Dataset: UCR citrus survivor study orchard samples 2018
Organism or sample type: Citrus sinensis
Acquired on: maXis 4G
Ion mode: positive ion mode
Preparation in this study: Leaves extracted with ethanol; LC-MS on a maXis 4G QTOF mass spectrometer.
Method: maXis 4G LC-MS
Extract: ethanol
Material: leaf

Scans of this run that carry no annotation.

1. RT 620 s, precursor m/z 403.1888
189.0536, 53%
213.0603, 29%
227.0697, 37%
228.0769, 40%
229.0860, 35%
243.1005, 100%
245.1194, 18%
255.0782, 17%
255.1048, 26%
259.1663, 17%
269.1167, 19%
271.1293, 22%
311.1750, 17%
319.0968, 19%
334.1194, 26%
335.1234, 82%
336.1431, 19%
371.0995, 18%

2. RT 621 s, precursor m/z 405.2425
155.0840, 2%
189.0537, 3%
197.0591, 2%
211.0746, 2%
212.0810, 2%
213.0557, 2%
227.0699, 7%
228.0770, 2%
241.0837, 2%
243.0691, 2%
243.1018, 33%
244.1037, 7%
255.1036, 2%
335.1246, 2%
336.1276, 2%
403.1871, 8%
403.2421, 4%
405.2432, 100%

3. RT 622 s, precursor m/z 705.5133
175.0315, 2%
197.0849, 2%
251.0692, 4%
265.0822, 2%
281.9691, 2%
345.2335, 2%
349.1432, 3%
381.2952, 2%
383.1750, 2%
449.2747, 2%
465.3715, 2%
476.1306, 4%
479.1355, 2%
505.0663, 2%
535.4969, 2%
579.3468, 3%
580.0635, 3%
705.5123, 100%

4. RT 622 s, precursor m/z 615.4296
83.0518, 57%
109.1020, 38%
133.0986, 43%
147.1143, 54%
149.1342, 63%
177.0936, 37%
185.1326, 100%
201.1622, 62%
207.1038, 40%
294.1739, 44%
295.2376, 44%
367.2552, 45%
401.2635, 52%
429.2834, 39%
488.0829, 40%
491.3772, 45%
546.2336, 47%
553.4312, 89%

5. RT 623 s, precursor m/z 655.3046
81.0696, 8%
138.0675, 9%
202.9063, 10%
221.1958, 8%
229.0804, 18%
251.0698, 58%
251.1815, 15%
252.0713, 21%
269.0777, 22%
273.0230, 11%
349.2025, 12%
427.2249, 100%
428.2336, 24%
430.9947, 8%
431.2049, 9%
445.2435, 22%
507.1900, 9%
653.3370, 12%

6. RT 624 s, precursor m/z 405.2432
147.0408, 1%
155.0842, 1%
187.0378, 1%
189.0595, 1%
211.0749, 2%
213.0546, 1%
227.0696, 4%
228.0743, 1%
243.0619, 1%
243.1022, 23%
244.1049, 6%
281.1120, 1%
334.1204, 1%
335.1274, 3%
345.2426, 1%
373.2154, 2%
403.1890, 3%
405.2433, 100%

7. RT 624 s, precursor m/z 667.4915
81.0320, 12%
125.0598, 14%
183.0899, 7%
243.1744, 14%
245.1770, 4%
259.0949, 6%
259.8268, 5%
261.1772, 6%
265.0824, 29%
267.0945, 5%
345.2415, 100%
346.2448, 23%
349.1503, 8%
427.2198, 5%
432.0508, 4%
649.4777, 4%
665.4127, 12%
667.4915, 5%

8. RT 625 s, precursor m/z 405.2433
80.9475, 3%
121.1046, 3%
131.0470, 3%
189.0544, 5%
203.0697, 3%
211.0741, 4%
213.0556, 4%
227.0733, 3%
243.1027, 12%
244.1005, 5%
334.1182, 6%
335.1263, 9%
336.1331, 5%
343.2181, 3%
403.1884, 8%
403.2363, 7%
403.3215, 3%
405.2433, 100%

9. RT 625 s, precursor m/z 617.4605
161.1310, 2%
217.1276, 2%
229.0882, 2%
245.1227, 2%
259.0972, 4%
302.8023, 2%
371.1562, 1%
386.1027, 2%
387.2197, 1%
405.0809, 2%
443.6815, 2%
501.7700, 2%
508.2839, 2%
509.4157, 1%
615.3439, 1%
615.4373, 3%
615.5140, 2%
617.4607, 100%

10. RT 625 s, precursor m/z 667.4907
81.0307, 13%
125.0583, 25%
213.0514, 8%
243.1702, 22%
244.1742, 10%
265.0833, 11%
266.0891, 7%
267.0563, 8%
345.2429, 100%
346.2485, 24%
349.1467, 8%
379.2129, 7%
380.1779, 6%
406.2175, 8%
439.3200, 9%
440.1073, 7%
550.3522, 6%
665.4199, 15%

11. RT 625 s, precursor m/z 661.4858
99.0804, 14%
134.1051, 12%
146.0706, 12%
149.0571, 12%
163.1511, 24%
229.0813, 13%
265.0858, 36%
267.0904, 14%
273.1468, 16%
279.1215, 12%
296.1619, 13%
327.0622, 12%
335.1217, 16%
394.0901, 13%
401.1292, 18%
403.1904, 31%
507.8740, 14%
661.4854, 100%

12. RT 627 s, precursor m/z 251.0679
82.9444, 5%
83.0823, 5%
120.0441, 4%
161.0992, 3%
165.2146, 4%
166.0780, 4%
193.0818, 5%
209.1250, 8%
232.1417, 5%
236.9914, 4%
242.1587, 6%
243.8787, 5%
249.1964, 4%
251.0685, 100%

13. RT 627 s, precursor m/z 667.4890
81.0337, 8%
111.1184, 6%
125.0573, 31%
135.1134, 7%
189.0518, 5%
218.1240, 9%
243.1738, 33%
244.1775, 9%
261.1614, 5%
265.0851, 13%
267.0644, 8%
345.2413, 100%
346.2395, 28%
349.1400, 8%
354.1354, 6%
386.2593, 6%
665.3380, 6%
665.4212, 13%

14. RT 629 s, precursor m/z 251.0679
80.9459, 6%
120.0290, 6%
145.0462, 6%
159.9846, 2%
160.1188, 4%
160.8778, 4%
167.0882, 4%
173.1303, 3%
177.1647, 3%
195.0607, 5%
241.0517, 2%
251.0666, 100%

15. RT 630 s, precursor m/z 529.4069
119.0848, 4%
121.0568, 4%
143.0153, 3%
157.9892, 3%
173.1347, 4%
181.0820, 4%
187.1499, 3%
229.0870, 10%
272.1555, 4%
303.1949, 8%
321.1064, 3%
339.0338, 4%
345.2413, 4%
399.2109, 4%
417.1193, 4%
429.1562, 5%
527.2515, 6%
529.4091, 100%

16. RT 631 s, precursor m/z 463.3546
89.0578, 7%
117.0706, 6%
127.0380, 5%
134.0328, 5%
161.1366, 6%
163.1475, 7%
183.0500, 5%
208.0259, 5%
223.0607, 5%
223.1028, 6%
226.0447, 9%
234.1087, 5%
235.1295, 6%
300.0634, 6%
317.6588, 5%
345.2418, 5%
448.1694, 5%
463.3546, 100%

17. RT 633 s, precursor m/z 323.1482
116.9806, 5%
123.0830, 5%
166.0746, 6%
201.0278, 5%
211.0757, 7%
213.0549, 8%
227.0683, 7%
241.0467, 8%
255.0338, 5%
255.0651, 9%
261.8890, 5%
281.0806, 59%
282.0853, 8%
285.1145, 9%
294.0762, 6%
299.0852, 7%
311.1330, 9%
323.1482, 100%

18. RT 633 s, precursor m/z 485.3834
81.0311, 7%
123.0407, 10%
131.0494, 6%
187.0368, 5%
189.0512, 13%
190.0612, 8%
203.0702, 12%
213.0553, 10%
229.0542, 6%
229.0854, 9%
243.0648, 6%
243.1010, 19%
259.0989, 32%
283.1279, 6%
312.1815, 5%
345.2392, 5%
482.3668, 7%
485.3815, 100%

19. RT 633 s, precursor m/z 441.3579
95.0868, 3%
137.1362, 5%
145.0684, 4%
150.0687, 3%
151.1487, 3%
177.1369, 3%
203.1419, 3%
243.0683, 3%
247.0990, 3%
335.1252, 7%
365.3061, 3%
385.1439, 3%
417.1207, 3%
426.3783, 4%
439.1883, 3%
439.2464, 12%
439.3619, 3%
441.3578, 100%

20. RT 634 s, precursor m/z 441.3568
109.1030, 7%
143.0814, 3%
161.1362, 4%
164.0839, 3%
166.0839, 3%
173.1351, 3%
179.0665, 4%
190.0955, 3%
208.9948, 4%
243.0660, 3%
251.1231, 3%
307.1846, 3%
324.0110, 3%
336.0329, 4%
407.3839, 3%
425.3848, 4%
439.2504, 46%
441.3562, 100%

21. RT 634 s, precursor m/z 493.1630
113.1070, 7%
198.0670, 7%
228.0774, 7%
229.0844, 11%
251.0722, 23%
265.0845, 100%
265.1190, 6%
266.0851, 24%
267.0988, 62%
269.0766, 12%
274.0906, 8%
367.3224, 8%
377.1301, 8%
379.1146, 7%
383.8656, 6%
454.2672, 6%
473.1355, 6%
491.3327, 11%

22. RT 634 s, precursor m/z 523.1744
113.0587, 7%
229.0833, 8%
235.1302, 6%
258.1111, 5%
265.0821, 100%
266.0867, 17%
267.0652, 9%
267.0986, 25%
277.1608, 5%
281.0771, 40%
299.0881, 25%
397.2014, 8%
407.1479, 5%
419.2707, 6%
457.2887, 6%
479.2036, 7%
521.3412, 7%
523.1686, 8%

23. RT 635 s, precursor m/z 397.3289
102.9738, 10%
121.0268, 7%
121.0688, 8%
125.0277, 8%
152.0185, 7%
179.0711, 8%
195.0983, 7%
202.1612, 9%
211.0816, 7%
233.0730, 7%
307.0500, 8%
309.1408, 11%
353.9755, 9%
355.1955, 8%
373.1927, 10%
386.0833, 10%
395.2091, 13%
397.3308, 100%

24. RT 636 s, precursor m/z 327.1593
183.0827, 8%
213.0582, 5%
239.0701, 23%
241.0490, 6%
241.0806, 4%
243.0678, 4%
253.0912, 5%
254.0898, 5%
255.0686, 6%
256.0760, 5%
259.0961, 13%
271.0979, 27%
272.1028, 8%
285.1105, 14%
286.1134, 5%
297.1101, 17%
325.1337, 6%
327.1616, 100%

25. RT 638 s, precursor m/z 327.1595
128.0630, 4%
203.0329, 6%
211.0793, 7%
213.0552, 7%
213.0890, 4%
239.0712, 31%
241.0525, 10%
253.0800, 4%
255.0632, 4%
259.0993, 7%
269.0912, 5%
271.0950, 14%
272.0983, 6%
281.1129, 4%
285.1118, 13%
286.1103, 7%
297.1147, 18%
327.1615, 100%

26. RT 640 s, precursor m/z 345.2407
81.0316, 93%
83.0481, 8%
95.0860, 17%
107.0835, 16%
116.0731, 18%
121.1057, 7%
123.1155, 9%
125.0594, 81%
132.9897, 7%
143.0643, 9%
183.1107, 19%
238.0460, 8%
243.1004, 7%
243.1741, 100%
244.1684, 20%
271.1187, 7%
315.7102, 9%
345.2455, 63%

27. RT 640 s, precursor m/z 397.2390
81.0714, 17%
145.1063, 11%
182.1293, 9%
189.0921, 9%
193.0244, 8%
213.0551, 26%
237.1850, 9%
267.1235, 9%
271.1102, 10%
271.9964, 11%
297.1206, 9%
315.0891, 9%
316.9734, 9%
331.1809, 9%
377.1188, 9%
386.1208, 23%
395.1757, 12%
397.2381, 100%

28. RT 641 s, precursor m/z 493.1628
89.1070, 8%
98.9834, 6%
139.0699, 7%
245.1182, 9%
251.0681, 42%
263.1302, 8%
265.0831, 100%
266.0862, 31%
267.1000, 37%
268.1034, 10%
269.0847, 11%
269.1247, 8%
309.1736, 8%
356.2987, 10%
377.1427, 10%
379.1166, 7%
402.7906, 7%
491.3371, 7%

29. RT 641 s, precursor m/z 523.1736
131.0878, 7%
200.8862, 8%
209.0803, 9%
213.1068, 8%
229.0862, 9%
241.1996, 8%
242.1000, 8%
243.0654, 8%
245.2770, 7%
265.0848, 100%
266.0879, 19%
267.1073, 16%
281.0790, 48%
282.0757, 20%
283.0847, 8%
299.0868, 19%
311.0952, 7%
387.1762, 8%

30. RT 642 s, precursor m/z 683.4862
125.0540, 10%
201.1604, 13%
229.0885, 10%
262.2567, 14%
286.0358, 11%
360.2680, 11%
365.1748, 11%
379.2314, 15%
425.1263, 12%
439.2408, 10%
441.3696, 9%
479.3528, 12%
581.4184, 64%
582.4268, 22%
583.4343, 15%
596.1209, 9%
656.1718, 11%
683.4874, 100%

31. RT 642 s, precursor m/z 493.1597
171.1033, 16%
198.0837, 11%
245.1240, 10%
251.0726, 53%
263.0638, 11%
265.0863, 100%
266.0925, 39%
267.0985, 57%
284.1146, 9%
286.7860, 9%
353.1931, 10%
378.1381, 12%
388.1147, 9%
454.8097, 9%
476.9669, 9%
490.9139, 10%
491.3750, 9%
493.1601, 24%

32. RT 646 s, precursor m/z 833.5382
149.1337, 7%
165.0179, 5%
176.0800, 5%
217.1211, 7%
225.0668, 6%
243.0794, 7%
247.2333, 6%
301.1200, 7%
333.2153, 6%
339.2917, 8%
523.3346, 10%
551.3143, 8%
575.5027, 21%
576.5074, 15%
585.9261, 7%
746.4998, 5%
831.5106, 8%
833.5381, 100%

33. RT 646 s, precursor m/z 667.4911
81.0323, 18%
107.0885, 14%
125.0553, 12%
229.0898, 11%
243.1719, 36%
244.1695, 12%
259.1012, 9%
343.2269, 14%
345.2404, 100%
346.1186, 8%
346.2443, 38%
427.2289, 12%
437.1926, 8%
440.2398, 11%
597.4087, 22%
665.3472, 13%
665.4146, 14%
665.5237, 9%

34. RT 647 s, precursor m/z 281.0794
88.0744, 14%
115.0726, 18%
128.1071, 17%
133.9677, 15%
153.1274, 13%
156.8893, 13%
159.0446, 15%
161.0928, 14%
174.8673, 19%
177.1675, 13%
184.1659, 13%
184.8901, 14%
203.1818, 15%
261.0818, 21%
277.0772, 16%
279.1256, 11%
279.1570, 16%
281.0793, 100%

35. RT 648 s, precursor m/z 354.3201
83.0751, 44%
85.0251, 35%
181.0765, 41%
235.1324, 40%
282.0754, 41%
295.2800, 39%
311.1182, 45%
311.7613, 37%
313.2921, 35%
315.1116, 40%
320.1006, 55%
321.7047, 44%
325.0918, 36%
331.2961, 100%
332.3029, 42%
339.1136, 67%
349.0810, 50%
354.3237, 74%

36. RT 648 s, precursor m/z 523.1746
164.1477, 11%
189.0504, 11%
195.0944, 11%
228.0755, 11%
229.0917, 13%
247.0910, 13%
248.0848, 16%
265.0851, 100%
266.0886, 31%
267.0916, 19%
280.1335, 13%
281.0786, 100%
282.0804, 29%
285.1087, 13%
299.0244, 10%
322.1117, 12%
520.4133, 13%
521.3196, 19%

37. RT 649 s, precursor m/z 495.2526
139.1171, 4%
203.1794, 4%
249.9777, 4%
251.0681, 45%
252.0685, 5%
261.0393, 4%
265.0835, 100%
266.0899, 22%
266.1359, 5%
267.1038, 17%
285.1175, 10%
309.1357, 6%
335.1273, 20%
380.0125, 4%
424.8763, 4%
493.1580, 7%
493.3118, 6%
495.2506, 61%

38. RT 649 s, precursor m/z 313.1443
95.0843, 15%
109.1002, 19%
187.1085, 15%
189.0664, 15%
203.0321, 21%
215.0338, 18%
216.0396, 25%
217.0705, 21%
230.9165, 16%
242.0525, 19%
243.0646, 93%
251.0717, 16%
257.0757, 33%
258.0892, 34%
267.1263, 16%
311.1369, 71%
311.1943, 18%
313.1405, 100%

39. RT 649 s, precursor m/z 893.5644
137.0954, 4%
228.0753, 4%
229.0856, 4%
419.2558, 4%
507.1780, 5%
521.3172, 4%
529.3112, 5%
587.3575, 5%
594.2405, 4%
605.3678, 13%
606.3679, 6%
695.9506, 4%
748.4589, 6%
765.4836, 6%
875.5476, 19%
876.5354, 6%
889.5558, 4%
893.5607, 100%

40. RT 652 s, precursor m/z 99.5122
78.9982, 14%
84.0090, 16%
88.0040, 51%
88.1251, 8%
89.0016, 16%
97.0113, 100%
98.0076, 43%

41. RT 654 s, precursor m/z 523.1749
80.9482, 11%
101.0594, 14%
190.8966, 11%
209.8785, 11%
225.0245, 14%
254.8990, 12%
265.0829, 100%
266.0857, 16%
266.9220, 13%
267.0983, 27%
281.0839, 45%
282.0849, 21%
311.1845, 15%
451.0709, 13%
459.2971, 11%
478.0743, 11%
497.1540, 18%
520.2703, 14%

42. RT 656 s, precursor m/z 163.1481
79.0539, 8%
81.0692, 9%
85.0303, 9%
93.0694, 9%
95.0860, 20%
107.0848, 22%
121.0982, 8%
161.0396, 9%
163.1503, 100%

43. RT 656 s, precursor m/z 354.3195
101.0420, 29%
111.0827, 36%
179.1099, 34%
183.0662, 24%
229.0705, 27%
234.1140, 30%
256.0668, 27%
265.2607, 29%
284.0563, 79%
285.0616, 41%
295.1496, 36%
313.2934, 35%
329.2980, 29%
331.2981, 100%
332.2985, 51%
339.1066, 42%
348.8414, 25%
349.3227, 36%

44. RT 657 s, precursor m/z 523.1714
126.0567, 11%
208.9919, 8%
209.0820, 11%
213.0570, 9%
236.9964, 9%
265.0837, 100%
267.1003, 38%
281.0782, 50%
282.0847, 16%
293.1456, 15%
299.0880, 13%
377.0644, 9%
408.0910, 11%
421.3060, 14%
422.4933, 9%
482.5730, 11%
507.4683, 9%
521.0638, 8%

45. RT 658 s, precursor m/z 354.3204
77.0051, 100%
85.0468, 33%
109.0648, 33%
115.9671, 39%
121.0667, 36%
123.0409, 29%
163.1265, 29%
241.0370, 29%
243.0522, 33%
251.1026, 40%
284.0547, 51%
292.0886, 28%
296.0961, 56%
303.1419, 28%
322.1020, 44%
324.0733, 29%
331.2998, 40%
354.3180, 48%

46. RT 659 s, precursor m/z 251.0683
80.9468, 3%
116.9672, 3%
125.0944, 4%
135.9765, 6%
145.0956, 3%
158.9199, 2%
193.0847, 3%
195.0641, 8%
196.0672, 8%
224.1661, 4%
234.1480, 3%
249.1007, 4%
249.1829, 3%
251.0700, 100%

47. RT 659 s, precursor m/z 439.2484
165.0523, 6%
182.1506, 7%
191.0619, 7%
229.0839, 6%
246.9874, 6%
267.1250, 6%
278.0793, 6%
279.1099, 6%
289.0102, 6%
295.1548, 8%
308.1441, 7%
329.1542, 6%
375.0833, 6%
395.7568, 6%
404.7450, 7%
437.2144, 15%
437.2374, 11%
439.2466, 100%

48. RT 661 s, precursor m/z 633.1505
83.0850, 1%
123.0436, 2%
203.0230, 1%
205.0900, 1%
225.0420, 2%
259.1032, 1%
268.9684, 1%
301.0587, 2%
334.1163, 2%
335.1167, 1%
342.0157, 2%
357.0677, 2%
372.1121, 1%
373.0945, 2%
446.1110, 1%
631.1842, 2%
631.4586, 2%
633.1514, 100%

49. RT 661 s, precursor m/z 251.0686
83.0841, 10%
146.0612, 13%
154.0666, 11%
164.0787, 6%
195.0699, 8%
205.0884, 4%
229.0159, 11%
249.1050, 8%
251.0704, 100%

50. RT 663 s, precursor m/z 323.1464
137.0996, 5%
155.0870, 5%
187.0391, 5%
196.0493, 5%
197.0582, 5%
211.0741, 12%
217.1355, 6%
225.0752, 5%
241.0490, 8%
255.0935, 6%
259.0013, 5%
271.1079, 5%
281.0806, 20%
282.0797, 5%
294.0683, 5%
299.0861, 11%
300.0843, 7%
323.1498, 100%

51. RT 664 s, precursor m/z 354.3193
95.0144, 33%
101.0409, 26%
121.0671, 25%
129.0741, 23%
146.1071, 20%
180.0796, 19%
284.0536, 33%
285.1549, 17%
313.2958, 100%
314.2982, 29%
322.7997, 19%
324.0861, 19%
325.0907, 20%
331.2961, 56%
332.3109, 31%
339.1052, 17%
349.0644, 20%
354.3184, 32%

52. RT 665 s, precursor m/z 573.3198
81.0312, 27%
95.0890, 5%
123.0413, 5%
125.0576, 18%
147.1189, 5%
243.1722, 21%
262.2537, 12%
280.2671, 11%
281.2626, 7%
298.2751, 5%
345.2414, 100%
346.2457, 15%
349.1447, 14%
552.4940, 15%
553.5060, 6%
570.5068, 24%
571.2897, 11%
571.5089, 17%

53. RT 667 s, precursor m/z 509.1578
210.1208, 11%
213.0553, 14%
229.0867, 10%
230.0861, 8%
249.1658, 13%
251.0668, 52%
265.0851, 100%
266.0949, 11%
267.0922, 8%
269.0892, 35%
281.0782, 94%
282.0795, 9%
283.2704, 8%
285.1134, 8%
299.0871, 12%
456.1535, 8%
507.1838, 48%
507.3471, 9%

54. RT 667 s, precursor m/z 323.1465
131.0854, 7%
183.0789, 9%
184.8898, 7%
219.1770, 12%
220.8721, 9%
227.0698, 8%
239.0711, 9%
241.0495, 12%
243.1034, 13%
244.0706, 8%
271.0933, 10%
279.0254, 8%
281.0788, 75%
282.0875, 15%
297.1074, 14%
299.0891, 24%
321.2195, 10%
323.1451, 100%

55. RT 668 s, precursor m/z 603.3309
81.0314, 9%
83.0500, 7%
93.0708, 7%
112.0536, 7%
125.0585, 23%
186.8942, 7%
203.1862, 7%
204.1801, 8%
217.1183, 16%
243.1705, 27%
267.1114, 8%
281.0785, 14%
283.0809, 7%
313.1436, 10%
331.2444, 9%
343.2276, 8%
345.2419, 100%
349.1404, 51%

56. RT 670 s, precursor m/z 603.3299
81.0324, 28%
125.0560, 39%
126.0041, 13%
160.0829, 13%
183.0639, 14%
217.1216, 23%
243.1732, 54%
277.1383, 15%
281.0875, 20%
345.2413, 100%
346.2418, 20%
347.2384, 13%
349.1480, 40%
350.0598, 13%
477.4001, 13%
499.3354, 14%
533.3731, 14%
601.2845, 15%

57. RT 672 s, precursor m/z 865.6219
123.0410, 4%
153.0915, 2%
173.0239, 2%
217.1167, 3%
219.1377, 3%
241.0048, 3%
260.2330, 3%
292.1538, 2%
293.1368, 3%
295.1526, 3%
337.1441, 3%
641.4343, 3%
642.5147, 4%
756.9912, 3%
848.5312, 5%
849.5248, 2%
861.4352, 3%
865.6228, 100%

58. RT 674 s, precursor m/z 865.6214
122.0502, 6%
125.0608, 7%
138.0586, 5%
155.0088, 6%
203.1088, 5%
217.1228, 10%
227.0224, 6%
229.0871, 6%
260.2383, 5%
267.0765, 6%
283.1932, 7%
508.3337, 7%
641.5303, 11%
819.4340, 9%
848.5268, 7%
849.5457, 5%
861.4412, 6%
865.6218, 100%

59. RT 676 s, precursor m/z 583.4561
81.0309, 13%
109.0288, 12%
121.0993, 10%
189.0541, 24%
190.0618, 8%
243.1002, 63%
244.1007, 17%
245.1192, 100%
251.0696, 9%
269.0928, 10%
297.1214, 9%
327.1643, 12%
345.2443, 12%
360.3233, 49%
380.0876, 8%
495.3967, 12%
581.2689, 10%
581.4169, 8%

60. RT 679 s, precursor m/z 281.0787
83.0866, 11%
107.0839, 9%
141.9808, 9%
149.1268, 9%
193.0806, 8%
223.0892, 9%
235.9782, 9%
236.8881, 11%
237.1907, 16%
240.0700, 9%
246.1193, 9%
247.2509, 15%
260.8917, 9%
263.2294, 10%
265.2295, 13%
265.2548, 12%
279.1203, 10%
281.0779, 100%

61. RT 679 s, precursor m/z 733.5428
112.0832, 2%
125.0584, 2%
142.0798, 2%
159.1163, 2%
162.1098, 2%
220.8994, 2%
230.0942, 2%
296.1268, 2%
298.2904, 2%
302.3645, 2%
315.2871, 2%
327.2361, 2%
361.1239, 2%
413.2836, 3%
507.1752, 3%
579.6928, 2%
731.5114, 2%
733.5459, 100%

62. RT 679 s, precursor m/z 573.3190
81.0311, 16%
91.0561, 5%
95.0884, 5%
125.0574, 27%
147.1154, 8%
149.1336, 8%
160.1029, 5%
211.8901, 4%
243.1765, 34%
244.1736, 14%
261.1801, 8%
335.1939, 5%
345.2388, 100%
346.2429, 8%
349.1389, 28%
350.1485, 4%
570.4665, 4%
571.2811, 6%

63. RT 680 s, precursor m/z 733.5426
181.0771, 5%
219.0579, 6%
239.0063, 6%
301.0087, 6%
304.2670, 7%
306.2745, 7%
332.0915, 5%
361.2688, 5%
370.1743, 5%
403.1855, 6%
412.3787, 6%
414.1470, 5%
479.1721, 6%
496.3149, 5%
508.3332, 6%
555.5095, 7%
572.7980, 6%
733.5421, 100%

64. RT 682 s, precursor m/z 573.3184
81.0315, 15%
125.0589, 12%
126.0612, 8%
149.1307, 7%
179.1032, 7%
243.1744, 38%
244.1702, 6%
245.0734, 7%
245.1184, 6%
251.0687, 8%
267.0999, 13%
311.1374, 7%
326.1388, 7%
345.1493, 7%
345.2393, 100%
346.2440, 36%
349.1366, 21%
445.2120, 6%

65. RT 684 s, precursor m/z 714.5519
119.0843, 17%
233.2293, 8%
245.2329, 11%
250.2509, 15%
262.2531, 100%
272.2584, 9%
273.2638, 9%
281.2711, 16%
282.0661, 7%
516.4777, 22%
517.4788, 26%
534.4882, 82%
535.5054, 14%
554.5004, 13%
587.5164, 12%
696.5455, 76%
697.5425, 56%
698.5550, 8%

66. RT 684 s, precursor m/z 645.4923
119.0835, 6%
121.0630, 6%
204.1541, 10%
231.0775, 7%
233.1946, 7%
265.0800, 9%
283.0832, 9%
296.2064, 6%
321.1317, 14%
333.0216, 7%
403.1909, 11%
404.1991, 9%
413.2274, 7%
459.2217, 7%
521.4338, 7%
643.3004, 9%
643.4860, 7%
645.4866, 100%

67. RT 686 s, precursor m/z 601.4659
81.0296, 16%
83.0475, 10%
125.0533, 8%
126.0616, 5%
135.1187, 6%
163.1467, 7%
173.1302, 5%
243.1737, 8%
265.0739, 7%
267.0994, 5%
277.1329, 5%
345.2392, 21%
346.2473, 9%
521.4048, 8%
598.4448, 100%
599.4495, 52%
599.5112, 6%
601.4676, 99%

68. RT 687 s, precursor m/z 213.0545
94.0659, 12%
95.0858, 18%
109.1002, 11%
116.9688, 24%
128.0623, 10%
132.0568, 14%
141.0767, 15%
141.9812, 24%
148.0487, 11%
154.0801, 15%
155.1091, 11%
170.9493, 12%
172.9711, 11%
185.0557, 15%
186.0585, 11%
195.1452, 14%
199.0630, 12%
213.0513, 100%

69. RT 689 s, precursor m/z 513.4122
123.0459, 5%
181.1222, 3%
201.0984, 3%
207.0724, 3%
235.1316, 3%
237.1143, 3%
251.0722, 4%
256.2106, 3%
256.2629, 7%
259.0971, 8%
262.2580, 9%
269.0769, 5%
283.2414, 3%
283.2627, 5%
394.9986, 3%
511.2516, 5%
511.3670, 3%
513.4135, 100%

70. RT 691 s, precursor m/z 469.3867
109.0635, 4%
130.0511, 4%
169.1927, 4%
171.0433, 4%
178.0986, 5%
205.0867, 4%
229.0872, 27%
243.0980, 8%
245.1204, 5%
281.0951, 4%
294.1543, 4%
299.1433, 4%
385.7396, 6%
430.2829, 4%
447.3772, 5%
467.2231, 9%
467.2625, 9%
469.3869, 100%

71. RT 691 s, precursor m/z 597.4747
85.0635, 27%
85.0995, 40%
99.1142, 23%
127.0364, 23%
127.1446, 16%
155.1783, 38%
169.1927, 27%
225.2587, 22%
229.1102, 78%
277.1399, 23%
323.1471, 23%
333.3548, 27%
351.3633, 26%
495.4034, 100%
496.4268, 21%
579.4521, 26%
594.2806, 27%
595.3044, 23%

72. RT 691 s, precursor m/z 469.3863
80.0208, 7%
159.1201, 4%
163.1480, 5%
181.0800, 4%
193.0852, 8%
195.1057, 5%
205.0994, 4%
229.0873, 29%
230.0932, 5%
239.0582, 5%
243.1011, 11%
245.1170, 6%
269.1144, 4%
296.1431, 4%
352.1721, 4%
443.3288, 4%
467.3784, 5%
469.3872, 100%

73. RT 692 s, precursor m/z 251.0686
114.0327, 88%
163.0749, 82%
179.1059, 56%
193.0789, 100%
194.0392, 38%
195.0604, 88%
198.1469, 41%
228.0796, 71%

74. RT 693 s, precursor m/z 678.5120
145.0129, 15%
197.0816, 15%
203.1483, 18%
268.2659, 14%
280.2686, 26%
345.2632, 15%
349.1393, 22%
354.1363, 22%
395.2577, 17%
401.1773, 14%
417.3792, 22%
515.8029, 19%
535.4977, 14%
552.4962, 100%
553.5013, 69%
649.2375, 15%
657.5020, 15%
675.3461, 19%
